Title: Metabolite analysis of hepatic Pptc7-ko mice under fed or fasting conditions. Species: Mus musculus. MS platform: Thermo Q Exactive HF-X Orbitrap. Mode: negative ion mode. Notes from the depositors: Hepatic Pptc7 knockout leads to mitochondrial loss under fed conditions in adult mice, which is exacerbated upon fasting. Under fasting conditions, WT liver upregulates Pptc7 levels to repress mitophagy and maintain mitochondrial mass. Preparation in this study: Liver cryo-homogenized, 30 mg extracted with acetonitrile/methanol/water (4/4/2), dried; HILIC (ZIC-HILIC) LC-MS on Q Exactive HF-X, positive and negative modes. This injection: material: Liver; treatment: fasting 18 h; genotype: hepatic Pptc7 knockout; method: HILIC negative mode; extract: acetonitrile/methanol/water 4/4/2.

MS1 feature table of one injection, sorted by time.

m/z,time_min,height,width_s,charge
141.1234,19.74,7.5e5,6,-
233.1535,19.74,5.9e5,3,-
76.9689,19.78,8.5e5,7,-
103.0390,19.81,1.4e6,45,-
134.0463,19.82,2.0e6,59,-
140.9853,19.82,1.2e6,8,-
154.8758,19.83,1.4e6,4,-
172.8098,19.83,1.1e6,4,-
140.9075,19.83,7.8e5,3,-
154.9655,19.83,7.4e5,11,-
232.6941,19.83,5.6e5,5,-
76.9689,19.86,7.3e5,2,-
155.0351,19.86,7.3e5,7,-
136.9902,19.89,2.1e6,8,-
88.9870,19.89,1.2e6,26,-
154.9654,19.90,7.3e5,10,-
76.9689,19.96,8.4e5,7,-
155.0356,20.03,7.9e5,10,-
140.9853,20.07,1.1e6,3,-
120.0373,20.10,8.4e5,6,-
91.0291,20.12,9.9e5,9,-
136.9903,20.13,2.2e6,14,-
127.0003,20.13,8.7e5,297,-
99.0059,20.14,8.0e5,4,-
88.9870,20.17,1.1e6,12,-
155.0370,20.17,7.7e5,12,-
232.6944,20.17,6.5e5,5,-
141.1229,20.17,5.8e5,5,-
172.9979,20.17,5.4e5,9,-
136.9902,20.19,2.1e6,2,-
95.9791,20.20,1.3e6,7,-
76.9689,20.21,8.6e5,15,-
91.0291,20.22,1.0e6,7,-
140.9853,20.23,1.3e6,12,-
173.1022,20.23,7.7e5,6,-
154.9655,20.23,7.4e5,15,-
76.9689,20.27,8.3e5,10,-
88.9870,20.30,1.3e6,16,-
120.0373,20.30,9.0e5,14,-
120.0373,20.36,8.3e5,7,-
155.0349,20.39,6.5e5,6,-
103.0390,20.48,1.4e6,63,-
76.9689,20.48,8.1e5,11,-
120.0373,20.49,9.1e5,9,-
136.9902,20.50,2.0e6,9,-
157.0860,20.50,5.2e5,313,-
172.9170,20.50,5.2e5,11,-
95.9791,20.51,1.4e6,63,-
130.9563,20.52,9.2e5,483,-
154.9653,20.57,7.3e5,5,-
99.0053,20.58,9.6e5,69,-
154.8760,20.61,1.8e6,23,-
172.8100,20.61,1.2e6,22,-
155.1239,20.61,1.1e6,10,-
140.9076,20.61,9.8e5,22,-
91.0291,20.62,9.8e5,20,-
155.0354,20.63,7.2e5,19,-
120.0373,20.64,1.0e6,3,-
141.1228,20.64,5.5e5,10,-
119.9460,20.67,5.4e5,113,-
155.1278,20.68,1.1e6,5,-
173.1068,20.68,7.1e5,5,-
141.1260,20.68,5.9e5,3,-
136.9902,20.71,1.9e6,4,-
88.0394,20.71,7.6e5,164,-
87.0077,20.71,6.4e5,134,-
101.0234,20.74,7.0e5,68,-
154.9662,20.77,7.2e5,12,-
134.0463,20.78,3.5e6,20,1
112.9846,20.78,1.2e6,47,-
166.0170,20.78,8.0e5,14,-
74.0237,20.78,7.4e5,62,-
156.9900,20.86,3.8e6,442,-
140.9853,20.89,1.2e6,11,-
120.0373,20.91,1.0e6,5,-
136.9902,20.92,2.1e6,15,-
134.0462,20.92,1.9e6,100,-
76.9689,20.92,8.5e5,13,-
116.0244,20.95,1.1e6,85,-
114.9352,20.99,6.0e5,9,-
84.9501,21.00,1.2e6,20,-
120.0373,21.00,8.9e5,6,-
154.9661,21.02,7.2e5,9,-
155.1281,21.03,7.7e5,15,-
120.0373,21.04,8.4e5,3,-
114.9352,21.05,6.9e5,2,-
172.8099,21.07,1.2e6,16,-
232.6943,21.07,6.8e5,16,-
115.0390,21.07,5.5e5,111,-
76.9689,21.08,9.4e5,19,-
84.9501,21.09,1.3e6,6,-
155.0364,21.09,7.6e5,22,-
142.0194,21.11,4.0e6,381,-
154.8759,21.13,1.9e6,16,-
114.9353,21.13,8.6e5,6,-
120.0373,21.15,8.4e5,7,-
154.9648,21.15,6.3e5,8,-
84.9501,21.18,1.3e6,8,-
114.9353,21.24,9.3e5,5,-
155.1242,21.27,1.1e6,20,-
173.1025,21.27,7.1e5,20,-
140.9072,21.28,1.2e6,4,-
114.9353,21.28,1.0e6,4,-
141.1231,21.28,8.1e5,19,-
146.8494,21.28,5.8e5,5,-
73.0284,21.29,1.1e6,597,-
103.0390,21.30,9.5e5,40,-
124.0006,21.30,7.7e5,21,-
116.0244,21.31,1.3e6,23,-
128.0343,21.33,1.1e6,34,-
123.9010,21.33,8.3e5,23,-
120.0373,21.34,8.2e5,17,-
116.9334,21.34,5.6e5,34,-
84.9501,21.35,1.4e6,7,-
114.9353,21.35,1.1e6,4,-
124.0006,21.42,9.2e5,9,-
140.9854,21.43,9.3e5,12,-
84.9501,21.45,1.3e6,11,-
140.9076,21.45,5.8e5,2,-
112.0506,21.46,8.1e5,24,-
169.9279,21.47,6.0e5,66,-
116.0244,21.49,1.3e6,9,-
120.0373,21.51,7.1e5,12,-
114.9352,21.52,1.1e6,4,-
154.8757,21.55,1.2e6,10,-
146.8495,21.56,6.0e5,9,-
116.0244,21.57,1.2e6,5,-
167.9309,21.58,1.5e6,73,-
114.9353,21.59,1.1e6,11,-
155.1242,21.61,7.4e5,10,-
141.1230,21.61,5.9e5,10,-
112.0506,21.64,1.0e6,11,-
140.9854,21.69,7.2e5,7,-
120.0373,21.69,7.1e5,3,-
96.0080,21.70,5.7e5,3,-
76.9689,21.73,5.2e5,4,-
114.9352,21.75,1.0e6,4,-
91.0291,21.78,1.2e6,56,-
135.9700,21.79,1.2e6,14,-
98.9480,21.85,6.6e5,4,-
101.0597,21.85,5.8e5,29,-
154.8759,21.86,8.2e5,15,-
96.0080,21.86,6.5e5,8,-
140.9077,21.87,6.7e5,14,-
91.0291,21.88,1.3e6,7,-
96.0080,21.90,6.4e5,3,-
197.9625,21.95,1.3e6,13,-
98.9480,21.97,1.4e6,18,-
91.0291,21.97,1.3e6,7,-
96.0080,21.97,6.6e5,5,-
194.9879,21.97,6.2e5,18,-
146.8497,21.98,6.1e5,14,-
116.0244,22.00,1.7e6,50,1
126.9041,22.00,7.5e5,69,-
96.0080,22.03,7.1e5,41,-
124.0006,22.04,1.8e6,36,-
73.0284,22.05,2.7e6,37,-
135.9700,22.05,2.3e6,27,-
112.0506,22.05,1.3e6,24,-
91.0291,22.06,1.4e6,7,-
119.9460,22.07,1.1e6,12,-
317.9019,22.07,8.6e5,5,-
450.8342,22.08,8.3e5,58,1
288.9089,22.08,6.1e5,9,-
158.9109,22.10,6.8e5,77,-
142.0500,22.10,6.4e5,80,-
208.9340,22.11,4.3e6,13,-
174.9539,22.11,3.8e6,56,-
130.9563,22.11,1.5e6,16,-
124.0006,22.12,2.0e6,9,-
210.9311,22.12,1.7e6,12,-
286.9119,22.12,1.4e6,12,-
76.9689,22.12,1.3e6,6,-
512.8383,22.13,4.9e6,39,-
275.9301,22.13,4.5e6,24,-
508.8126,22.13,4.1e6,11,-
412.8245,22.13,3.9e6,18,1
313.8975,22.13,3.9e6,18,-
448.8458,22.13,2.7e6,13,1
550.7692,22.13,1.6e6,10,1
471.8273,22.13,1.4e6,18,-
233.1585,22.13,1.3e6,9,-
632.7719,22.13,1.3e6,11,-
296.8842,22.13,1.2e6,18,-
278.9301,22.13,8.6e5,14,-
276.8764,22.13,8.3e5,15,-
311.2629,22.13,7.8e5,9,-
374.8620,22.13,7.8e5,9,-
491.8014,22.13,7.8e5,10,-
136.9350,22.13,6.9e5,27,-
293.2215,22.13,6.4e5,9,-
437.8574,22.13,6.2e5,38,1
634.7692,22.13,5.9e5,8,-
335.9022,22.13,5.7e5,15,-
452.8172,22.14,3.8e6,31,1
336.8982,22.14,2.7e6,17,1
434.8063,22.14,2.3e6,31,1
314.8945,22.14,1.6e6,18,-
514.8354,22.14,1.3e6,30,-
510.8101,22.14,1.2e6,11,-
